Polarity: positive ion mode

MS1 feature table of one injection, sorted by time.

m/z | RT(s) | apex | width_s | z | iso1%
362.995 | 71 | 2.1e1 | 6 | - | -
141.019 | 71 | 1.9e1 | 4 | - | -
115.041 | 71 | 1.9e1 | 9 | - | -
139.036 | 71 | 1.6e1 | 4 | - | -
259.968 | 72 | 1.1e1 | 5 | - | -
277.035 | 72 | 2.6e1 | 3 | - | -
143.040 | 72 | 2.3e1 | 3 | - | -
114.972 | 73 | 1.2e1 | 11 | - | -
158.964 | 74 | 3.5e1 | 5 | - | -
247.049 | 75 | 5.5e1 | 5 | - | -
365.107 | 75 | 2.5e1 | 5 | - | -
113.968 | 75 | 2.3e1 | 21 | - | -
147.077 | 75 | 1.4e1 | 3 | - | -
277.109 | 76 | 4.2e1 | 6 | - | -
460.200 | 77 | 1.7e1 | 3 | - | -
101.026 | 78 | 2.5e1 | 4 | - | -
145.967 | 78 | 1.6e1 | 4 | - | -
308.094 | 79 | 4.2e1 | 3 | - | -
241.978 | 79 | 1.7e1 | 4 | - | -
136.062 | 79 | 3.6e1 | 4 | - | -
112.052 | 79 | 2.3e1 | 3 | - | -
275.984 | 79 | 1.5e1 | 5 | - | -
130.088 | 79 | 1.5e1 | 4 | - | -
405.982 | 79 | 1.0e1 | 4 | - | -
189.045 | 80 | 2.8e1 | 10 | - | -
382.100 | 80 | 1.0e1 | 6 | - | -
124.041 | 81 | 3.3e1 | 4 | - | -
141.961 | 81 | 3.7e1 | 5 | - | -
261.064 | 82 | 2.7e1 | 6 | - | -
130.968 | 82 | 2.4e1 | 6 | - | -
143.962 | 82 | 1.1e1 | 6 | - | -
130.971 | 83 | 2.4e1 | 13 | - | -
128.955 | 83 | 2.1e1 | 11 | - | -
283.951 | 83 | 1.2e1 | 3 | - | -
113.964 | 83 | 2.1e1 | 8 | - | -
158.965 | 84 | 2.7e1 | 4 | - | -
104.109 | 84 | 2.2e1 | 5 | - | -
101.024 | 85 | 1.3e1 | 2 | - | -
191.022 | 85 | 1.2e1 | 4 | - | -
104.055 | 85 | 4.1e1 | 4 | - | -
437.013 | 86 | 1.1e1 | 5 | - | -
453.984 | 87 | 1.7e1 | 3 | - | -
291.954 | 88 | 1.4e1 | 4 | - | -
170.018 | 88 | 1.5e1 | 4 | - | -
247.042 | 88 | 1.3e1 | 7 | - | -
462.981 | 89 | 3.0e1 | 7 | - | -
461.978 | 89 | 2.3e1 | 6 | - | -
228.056 | 89 | 1.6e1 | 4 | - | -
115.041 | 89 | 9.1e0 | 9 | - | -
143.037 | 90 | 4.2e1 | 8 | - | -
125.026 | 90 | 3.8e1 | 8 | - | -
485.036 | 90 | 1.0e1 | 6 | - | -
222.065 | 90 | 4.7e1 | 6 | - | -
113.026 | 90 | 4.5e1 | 6 | - | -
405.986 | 90 | 4.3e1 | 6 | - | -
185.014 | 90 | 1.9e1 | 4 | - | -
123.010 | 90 | 1.3e1 | 3 | - | -
202.961 | 90 | 1.1e1 | 5 | - | -
450.984 | 91 | 4.3e1 | 6 | - | -
147.034 | 91 | 3.2e1 | 5 | - | -
277.035 | 91 | 2.0e1 | 8 | - | -
307.084 | 91 | 2.0e1 | 4 | - | -
347.973 | 91 | 1.5e1 | 7 | - | -
322.079 | 91 | 1.0e1 | 3 | - | -
409.019 | 92 | 5.0e1 | 6 | - | -
147.030 | 92 | 2.5e1 | 8 | - | -
187.028 | 92 | 1.0e1 | 3 | - | -
215.019 | 92 | 5.0e1 | 7 | - | -
175.027 | 92 | 2.8e1 | 7 | - | -
391.986 | 92 | 2.6e1 | 6 | - | -
193.041 | 92 | 1.3e1 | 4 | - | -
682.929 | 93 | 1.7e1 | 4 | - | -
157.018 | 93 | 5.1e1 | 9 | - | -
148.063 | 93 | 1.6e1 | 8 | - | -
104.106 | 93 | 1.2e1 | 7 | - | -
683.914 | 94 | 1.5e1 | 4 | - | -
128.953 | 94 | 1.8e1 | 4 | - | -
130.024 | 94 | 1.0e1 | 7 | - | -
335.949 | 95 | 2.9e1 | 7 | - | -
381.080 | 95 | 1.4e1 | 7 | - | -
187.113 | 95 | 1.1e1 | 6 | - | -
229.161 | 95 | 2.1e1 | 5 | - | -
189.048 | 95 | 1.3e1 | 3 | - | -
113.970 | 96 | 1.9e1 | 6 | - | -
188.100 | 96 | 1.1e1 | 4 | - | -
143.961 | 97 | 2.0e1 | 3 | - | -
123.049 | 98 | 1.9e1 | 2 | - | -
104.111 | 98 | 1.3e1 | 7 | - | -
406.151 | 98 | 1.1e1 | 6 | - | -
338.092 | 98 | 9.4e0 | 3 | - | -
186.959 | 100 | 1.3e1 | 6 | - | -
120.064 | 100 | 1.1e1 | 4 | - | -
158.008 | 100 | 1.1e1 | 4 | - | -
228.969 | 101 | 4.5e1 | 5 | - | -
256.969 | 101 | 1.6e1 | 6 | - | -
117.021 | 101 | 1.1e1 | 3 | - | -
128.952 | 101 | 2.4e1 | 11 | - | -
145.930 | 102 | 1.1e1 | 9 | - | -
128.956 | 102 | 3.0e1 | 12 | - | -
673.174 | 102 | 1.4e1 | 5 | - | -
